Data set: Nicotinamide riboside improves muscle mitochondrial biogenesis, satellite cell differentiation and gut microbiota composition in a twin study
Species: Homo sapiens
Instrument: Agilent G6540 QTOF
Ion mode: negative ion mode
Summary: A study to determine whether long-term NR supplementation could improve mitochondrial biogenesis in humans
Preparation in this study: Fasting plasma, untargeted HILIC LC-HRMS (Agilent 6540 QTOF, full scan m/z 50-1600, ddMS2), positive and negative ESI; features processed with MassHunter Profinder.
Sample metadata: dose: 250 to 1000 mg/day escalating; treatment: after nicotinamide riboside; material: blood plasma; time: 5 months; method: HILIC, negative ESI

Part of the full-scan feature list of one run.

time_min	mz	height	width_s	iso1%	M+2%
6.60	470.996	8.7e2	21	-	-
6.61	631.004	9.2e2	13	-	-
6.61	338.990	9.1e2	9	-	-
6.61	480.995	9.0e2	6	-	-
6.62	314.990	1.2e3	27	-	-
6.62	551.007	8.2e2	3	-	-
6.63	500.997	8.1e2	17	-	-
6.64	586.993	8.9e2	11	-	-
6.64	464.997	8.7e2	34	-	-
6.65	352.990	8.9e2	8	-	-
6.65	518.996	8.7e2	4	-	-
6.65	456.995	8.3e2	2	-	-
6.66	783.002	8.3e2	35	-	-
6.67	324.992	1.2e3	28	-	-
6.67	629.005	9.3e2	21	-	-
6.67	468.991	9.0e2	12	-	-
6.67	636.993	8.4e2	7	-	-
6.68	602.994	1.1e3	6	-	-
6.68	416.999	1.0e3	32	-	-
6.68	545.003	9.2e2	7	-	-
6.68	506.999	8.2e2	8	-	-
6.69	384.994	1.1e3	9	-	-
6.69	300.994	1.0e3	24	-	-
6.69	237.049	9.9e2	2	-	-
6.69	396.990	9.2e2	19	-	-
6.69	566.998	9.0e2	34	-	-
6.69	581.002	8.7e2	6	-	-
6.70	540.990	8.8e2	8	-	-
6.71	530.994	8.7e2	17	-	-
6.71	302.989	8.1e2	7	-	-
6.72	524.998	8.8e2	10	-	-
6.72	424.989	8.2e2	40	-	-
6.73	326.991	1.2e3	26	-	-
6.73	406.994	1.0e3	10	-	-
6.73	346.996	9.1e2	12	-	-
6.73	472.997	9.0e2	6	-	-
6.73	522.998	8.9e2	9	-	-
6.73	600.999	8.9e2	20	-	-
6.73	456.996	8.6e2	4	-	-
6.73	711.005	8.2e2	18	-	-
